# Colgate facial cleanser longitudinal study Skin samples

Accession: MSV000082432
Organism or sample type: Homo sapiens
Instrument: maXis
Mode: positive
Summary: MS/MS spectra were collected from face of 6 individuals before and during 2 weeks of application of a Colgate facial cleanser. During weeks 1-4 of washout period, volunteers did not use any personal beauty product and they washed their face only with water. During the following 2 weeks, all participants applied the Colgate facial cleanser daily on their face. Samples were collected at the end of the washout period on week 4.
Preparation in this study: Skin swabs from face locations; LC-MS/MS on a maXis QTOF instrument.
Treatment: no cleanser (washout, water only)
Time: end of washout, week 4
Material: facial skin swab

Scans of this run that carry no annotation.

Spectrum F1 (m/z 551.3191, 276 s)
m/z | intensity
:-: | :-:
213.1159 | 28
235.1908 | 32
303.1621 | 27
337.1729 | 30
353.1820 | 27
377.2055 | 30
393.2055 | 29
549.2759 | 82
549.3460 | 100
551.3245 | 63

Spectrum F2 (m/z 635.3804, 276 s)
m/z | intensity
:-: | :-:
185.0977 | 39
240.2355 | 29
249.1017 | 27
266.1447 | 28
302.2746 | 100
304.9993 | 25
309.1637 | 30
632.3445 | 31
633.3501 | 81
635.3840 | 82

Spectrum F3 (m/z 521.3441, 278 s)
m/z | intensity
:-: | :-:
190.1189 | 11
199.1497 | 12
283.1592 | 11
373.2460 | 10
448.2448 | 12
501.0074 | 13
503.3074 | 14
519.2958 | 61
519.3471 | 32
521.3480 | 100

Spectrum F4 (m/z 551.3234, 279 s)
m/z | intensity
:-: | :-:
176.1207 | 21
184.0809 | 22
219.1022 | 19
225.1154 | 26
251.1213 | 20
333.1650 | 21
333.2033 | 23
549.3064 | 98
549.3779 | 100
551.3209 | 74

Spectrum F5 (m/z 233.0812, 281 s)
m/z | intensity
:-: | :-:
101.0592 | 15
109.0664 | 8
189.1270 | 11
195.9387 | 11
224.0518 | 9
233.0806 | 100

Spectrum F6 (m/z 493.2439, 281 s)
m/z | intensity
:-: | :-:
161.0968 | 5
174.1140 | 6
249.1086 | 33
250.1143 | 5
267.1224 | 6
295.1965 | 5
305.1378 | 12
351.2166 | 7
491.2632 | 19
493.2402 | 100

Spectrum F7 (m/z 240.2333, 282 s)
m/z | intensity
:-: | :-:
85.0691 | 78
105.0337 | 43
127.0788 | 54
133.0294 | 58
133.1050 | 51
151.1188 | 65
163.0725 | 82
178.1261 | 37
221.1523 | 100
223.2036 | 43

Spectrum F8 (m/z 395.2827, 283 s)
m/z | intensity
:-: | :-:
125.1055 | 47
177.0588 | 64
209.1200 | 86
221.1570 | 48
347.2845 | 51
359.2583 | 81
379.2582 | 63
393.1805 | 66
393.2146 | 68
395.2771 | 100

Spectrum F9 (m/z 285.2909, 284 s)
m/z | intensity
:-: | :-:
240.2359 | 78
241.2410 | 11
285.2938 | 100

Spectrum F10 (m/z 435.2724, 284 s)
m/z | intensity
:-: | :-:
95.0866 | 11
121.1068 | 8
161.0932 | 9
167.0618 | 9
183.0971 | 11
227.1272 | 15
275.1561 | 9
377.2262 | 9
433.2589 | 41
435.2664 | 100

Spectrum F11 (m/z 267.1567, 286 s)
m/z | intensity
:-: | :-:
95.0483 | 13
97.0666 | 13
109.0628 | 14
163.1472 | 13
171.1208 | 16
209.1193 | 14
221.1161 | 12
230.0616 | 15
249.1428 | 12
267.1556 | 100

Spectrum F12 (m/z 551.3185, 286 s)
m/z | intensity
:-: | :-:
183.1029 | 15
291.1549 | 15
309.1639 | 15
335.1830 | 25
548.3594 | 33
549.2695 | 37
549.2993 | 49
549.3326 | 38
549.3718 | 29
551.3184 | 100

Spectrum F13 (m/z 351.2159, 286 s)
m/z | intensity
:-: | :-:
109.0664 | 53
110.0706 | 88
167.1106 | 47
181.1139 | 51
185.0869 | 52
187.1199 | 47
207.1015 | 55
219.1590 | 60
263.0727 | 48
349.2035 | 100

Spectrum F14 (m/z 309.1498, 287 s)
m/z | intensity
:-: | :-:
95.0884 | 5
133.0631 | 5
162.0690 | 11
185.0973 | 6
229.0799 | 6
235.0757 | 15
277.1209 | 5
291.1912 | 4
307.1512 | 6
309.1510 | 100

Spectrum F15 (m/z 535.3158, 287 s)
m/z | intensity
:-: | :-:
184.0756 | 66
193.1200 | 12
234.1976 | 14
313.1735 | 13
319.1529 | 20
335.1811 | 13
419.2381 | 14
477.2737 | 15
478.2773 | 13
533.3094 | 100

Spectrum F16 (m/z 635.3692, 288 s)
m/z | intensity
:-: | :-:
309.1676 | 45
319.1902 | 29
323.1393 | 30
326.2054 | 28
335.1893 | 32
365.1342 | 34
616.3720 | 38
633.3578 | 66
633.3935 | 58
635.3721 | 100

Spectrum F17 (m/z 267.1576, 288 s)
m/z | intensity
:-: | :-:
123.0813 | 7
161.0938 | 7
182.0482 | 7
191.1039 | 9
206.1290 | 8
249.1121 | 6
249.1429 | 11
250.1842 | 7
252.0835 | 7
267.1560 | 100

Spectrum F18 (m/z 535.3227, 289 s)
m/z | intensity
:-: | :-:
184.0738 | 45
293.1303 | 13
305.2197 | 11
335.1833 | 13
361.2025 | 11
393.2316 | 18
394.2239 | 13
477.2846 | 14
533.3060 | 85
535.3231 | 100

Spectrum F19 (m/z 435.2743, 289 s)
m/z | intensity
:-: | :-:
125.0917 | 11
159.1241 | 9
191.0715 | 11
207.0618 | 9
235.1030 | 9
269.1531 | 13
347.1275 | 9
368.0987 | 9
433.2560 | 43
435.2735 | 100

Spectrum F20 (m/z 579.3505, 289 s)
m/z | intensity
:-: | :-:
83.0875 | 32
194.1186 | 33
233.1487 | 31
245.1312 | 40
363.2289 | 34
367.1783 | 36
423.1940 | 30
576.3560 | 34
577.3344 | 100
579.3579 | 90

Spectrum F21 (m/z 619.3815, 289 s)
m/z | intensity
:-: | :-:
245.9500 | 24
307.1533 | 20
391.9692 | 20
393.2240 | 21
413.9759 | 20
419.2454 | 20
539.9945 | 22
617.3555 | 38
617.3755 | 47
619.3789 | 100

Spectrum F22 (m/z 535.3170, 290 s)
m/z | intensity
:-: | :-:
83.0546 | 23
165.0957 | 21
175.1136 | 17
184.0757 | 30
193.1216 | 28
245.1456 | 27
249.1547 | 23
393.2428 | 25
497.3143 | 21
533.3109 | 100

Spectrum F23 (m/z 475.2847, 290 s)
m/z | intensity
:-: | :-:
85.0627 | 85
107.0906 | 86
166.0576 | 86
185.1250 | 87
189.1320 | 78
292.1555 | 84
319.1915 | 75
441.2950 | 82
472.3554 | 93
473.2648 | 100

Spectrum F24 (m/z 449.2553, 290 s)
m/z | intensity
:-: | :-:
167.0713 | 23
175.0741 | 20
259.1573 | 15
375.2150 | 24
401.1657 | 15
415.2894 | 14
431.2533 | 14
447.2406 | 41
447.2621 | 35
449.2565 | 100

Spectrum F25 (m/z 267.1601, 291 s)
m/z | intensity
:-: | :-:
153.0904 | 50
155.0421 | 43
165.1203 | 39
173.0936 | 25
173.1285 | 48
183.1010 | 50
191.1894 | 59
249.1462 | 100
249.1697 | 66

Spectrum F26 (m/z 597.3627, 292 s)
m/z | intensity
:-: | :-:
123.1117 | 17
196.1054 | 17
289.1154 | 17
409.2491 | 16
535.3242 | 24
541.3705 | 17
578.4075 | 17
594.3589 | 29
595.3489 | 35
597.3555 | 100

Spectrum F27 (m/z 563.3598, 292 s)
m/z | intensity
:-: | :-:
177.1323 | 18
191.0994 | 18
199.1728 | 14
222.9592 | 14
280.2697 | 20
344.1838 | 15
424.4870 | 15
561.3076 | 66
561.3568 | 57
563.3607 | 100

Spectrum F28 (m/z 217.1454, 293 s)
m/z | intensity
:-: | :-:
125.0953 | 18
127.1053 | 6
131.9838 | 30
153.0950 | 32
178.1421 | 4
181.0230 | 28
186.2277 | 24
203.1306 | 100

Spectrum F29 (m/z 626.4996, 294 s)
m/z | intensity
:-: | :-:
149.0991 | 10
227.1355 | 15
280.2678 | 14
281.2624 | 23
316.2866 | 100
317.2832 | 12
318.2961 | 12
415.0110 | 10
609.3322 | 9
623.2956 | 10

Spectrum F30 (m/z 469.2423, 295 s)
m/z | intensity
:-: | :-:
85.0661 | 7
175.1205 | 8
180.1120 | 9
225.1136 | 9
227.1384 | 9
283.1555 | 13
319.2067 | 7
385.2424 | 7
467.2622 | 13
469.2407 | 100

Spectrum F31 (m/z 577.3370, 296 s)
m/z | intensity
:-: | :-:
234.1315 | 25
235.1293 | 25
261.1161 | 23
267.1827 | 23
375.2207 | 21
392.2224 | 21
559.3732 | 23
575.2973 | 36
575.3102 | 34
577.3374 | 100

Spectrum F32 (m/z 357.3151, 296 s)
m/z | intensity
:-: | :-:
95.0469 | 8
125.0940 | 11
159.0734 | 16
208.1387 | 8
227.0834 | 18
254.2508 | 100
255.2614 | 11
274.1023 | 8
321.2483 | 8
341.2401 | 26

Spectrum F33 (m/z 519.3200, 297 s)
m/z | intensity
:-: | :-:
111.0857 | 12
141.0851 | 10
295.1712 | 10
317.1716 | 9
333.1669 | 10
419.2311 | 10
422.2589 | 11
503.3301 | 10
517.3138 | 37
519.3225 | 100

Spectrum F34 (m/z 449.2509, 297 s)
m/z | intensity
:-: | :-:
201.0697 | 23
232.1137 | 20
251.1421 | 22
307.1712 | 29
351.2407 | 21
430.2570 | 27
434.2576 | 27
447.2188 | 30
447.2649 | 42
449.2544 | 100

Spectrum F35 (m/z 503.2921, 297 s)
m/z | intensity
:-: | :-:
109.1063 | 25
139.0798 | 24
151.1111 | 24
251.1268 | 32
277.1378 | 25
327.2224 | 25
487.2991 | 30
501.2588 | 25
501.3142 | 51
503.2934 | 100

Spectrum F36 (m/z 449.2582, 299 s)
m/z | intensity
:-: | :-:
175.0697 | 54
201.1462 | 39
208.1071 | 39
219.0642 | 42
259.1954 | 42
335.2008 | 55
377.1471 | 43
404.2596 | 55
405.1866 | 38
447.2268 | 100

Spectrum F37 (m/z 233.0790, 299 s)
m/z | intensity
:-: | :-:
95.0870 | 16
103.0141 | 15
165.1239 | 12
177.0649 | 8
231.0821 | 5
233.0761 | 100

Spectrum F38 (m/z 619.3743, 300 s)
m/z | intensity
:-: | :-:
127.0767 | 22
227.1282 | 28
291.9482 | 26
393.2243 | 35
419.2835 | 21
540.0048 | 23
541.3160 | 23
558.0233 | 29
617.3668 | 41
619.3823 | 100

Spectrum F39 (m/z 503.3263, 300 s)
m/z | intensity
:-: | :-:
155.1102 | 42
189.0953 | 22
195.1020 | 24
259.1532 | 21
277.1610 | 22
336.6892 | 20
375.2170 | 23
459.2870 | 21
501.3100 | 77
503.3255 | 100

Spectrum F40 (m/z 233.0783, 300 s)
m/z | intensity
:-: | :-:
95.0790 | 4
146.0464 | 8
204.1784 | 10
211.0848 | 11
233.0788 | 100

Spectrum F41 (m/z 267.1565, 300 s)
m/z | intensity
:-: | :-:
127.0731 | 6
145.1012 | 5
148.0902 | 10
165.1303 | 8
171.0600 | 9
182.1053 | 6
192.1090 | 6
209.1163 | 7
251.1644 | 7
267.1559 | 100

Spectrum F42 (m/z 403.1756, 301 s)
m/z | intensity
:-: | :-:
99.9905 | 6
163.1078 | 5
202.1039 | 4
230.1446 | 4
264.1711 | 5
303.1476 | 5
317.2116 | 4
386.2396 | 5
401.3171 | 4
403.1704 | 100

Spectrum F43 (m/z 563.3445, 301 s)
m/z | intensity
:-: | :-:
99.0453 | 16
193.1323 | 18
201.1564 | 19
244.1412 | 15
275.2035 | 16
351.1889 | 18
409.2585 | 17
420.2556 | 16
505.3085 | 16
561.3401 | 100

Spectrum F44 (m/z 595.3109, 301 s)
m/z | intensity
:-: | :-:
277.1676 | 19
349.2255 | 18
370.2469 | 21
476.2695 | 19
575.4069 | 24
581.5941 | 19
592.3515 | 26
593.3331 | 81
593.4396 | 21
595.3041 | 100

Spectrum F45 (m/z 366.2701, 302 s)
m/z | intensity
:-: | :-:
110.0712 | 12
123.1217 | 3
147.1192 | 5
156.0784 | 10
161.1347 | 3
189.1303 | 4
306.1223 | 3
348.2592 | 21
349.2556 | 4
366.2750 | 100

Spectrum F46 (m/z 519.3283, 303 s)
m/z | intensity
:-: | :-:
97.1043 | 16
169.0540 | 17
180.1135 | 15
215.1207 | 18
222.1247 | 15
293.2016 | 14
501.3370 | 17
516.3022 | 24
517.3184 | 100
519.3224 | 79

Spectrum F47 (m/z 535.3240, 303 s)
m/z | intensity
:-: | :-:
191.1471 | 23
193.1213 | 30
209.1142 | 22
256.0850 | 19
289.1814 | 25
334.1962 | 20
342.2112 | 20
381.2837 | 22
533.3145 | 87
535.3246 | 100

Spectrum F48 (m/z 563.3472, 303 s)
m/z | intensity
:-: | :-:
217.1354 | 24
245.1435 | 25
249.1187 | 26
251.1295 | 48
263.1395 | 23
330.9250 | 23
377.2278 | 25
503.3337 | 26
561.2764 | 33
561.3438 | 100

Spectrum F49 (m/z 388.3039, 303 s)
m/z | intensity
:-: | :-:
109.1052 | 23
149.0289 | 22
199.1386 | 19
227.1370 | 21
244.1649 | 32
303.0492 | 17
311.2226 | 32
331.2460 | 18
353.2361 | 32
388.2992 | 100

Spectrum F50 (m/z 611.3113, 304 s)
m/z | intensity
:-: | :-:
167.0703 | 12
227.1235 | 13
337.1047 | 11
369.2371 | 12
373.2349 | 11
423.1972 | 20
431.1977 | 21
608.3306 | 12
609.3662 | 32
611.3032 | 100

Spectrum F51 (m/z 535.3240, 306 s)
m/z | intensity
:-: | :-:
175.1101 | 22
277.1792 | 17
307.1527 | 17
309.1711 | 19
319.1870 | 20
345.2082 | 17
351.2187 | 15
533.2112 | 43
533.3071 | 100
533.3798 | 55

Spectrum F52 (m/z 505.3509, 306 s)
m/z | intensity
:-: | :-:
98.9654 | 15
161.0652 | 19
167.1077 | 14
225.1597 | 17
251.1616 | 15
447.1539 | 15
503.2557 | 44
503.2994 | 44
503.3358 | 91
505.3453 | 100

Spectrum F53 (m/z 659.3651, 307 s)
m/z | intensity
:-: | :-:
193.1572 | 82
209.1179 | 90
227.1359 | 76
231.1413 | 85
292.2580 | 80
299.0608 | 80
330.3083 | 79
393.1822 | 74
471.2744 | 77
659.3716 | 100

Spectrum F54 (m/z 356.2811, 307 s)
m/z | intensity
:-: | :-:
93.0753 | 86
107.0861 | 75
129.0647 | 93
157.0619 | 97
180.0733 | 99
212.1392 | 85
213.1293 | 80
295.2472 | 100
303.2557 | 86
337.2453 | 83

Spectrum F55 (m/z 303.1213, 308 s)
m/z | intensity
:-: | :-:
95.0851 | 9
159.1200 | 12
178.0341 | 15
181.1248 | 15
189.1642 | 11
205.1241 | 11
285.2796 | 14
287.2077 | 11
299.9277 | 10
303.1228 | 100

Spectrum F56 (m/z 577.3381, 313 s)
m/z | intensity
:-: | :-:
147.1205 | 35
167.1097 | 38
191.1071 | 47
193.1197 | 49
233.0759 | 34
275.1803 | 42
323.2257 | 30
363.2146 | 41
375.2473 | 31
575.3438 | 100

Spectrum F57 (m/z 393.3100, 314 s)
m/z | intensity
:-: | :-:
125.0957 | 9
147.1206 | 9
221.1586 | 9
253.1569 | 9
259.2380 | 10
290.2557 | 11
335.2831 | 10
339.2843 | 10
377.2651 | 21
393.3136 | 100

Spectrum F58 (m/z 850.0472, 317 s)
m/z | intensity
:-: | :-:
245.9370 | 7
319.9293 | 5
543.9582 | 5
563.9649 | 8
655.9710 | 5
675.9760 | 13
807.9991 | 100
809.0056 | 22
810.0008 | 6
850.0436 | 43

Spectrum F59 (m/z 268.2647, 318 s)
m/z | intensity
:-: | :-:
97.1037 | 11
109.1002 | 11
149.1334 | 15
163.1460 | 9
169.1208 | 12
218.1257 | 10
225.1509 | 9
249.1486 | 18
250.1441 | 9
268.2665 | 100

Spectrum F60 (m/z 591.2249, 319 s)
m/z | intensity
:-: | :-:
137.0591 | 85
172.0941 | 25
203.1130 | 28
205.0523 | 59
213.1083 | 28
225.1611 | 27
247.0611 | 100
558.2968 | 27
589.3353 | 39
589.3842 | 52
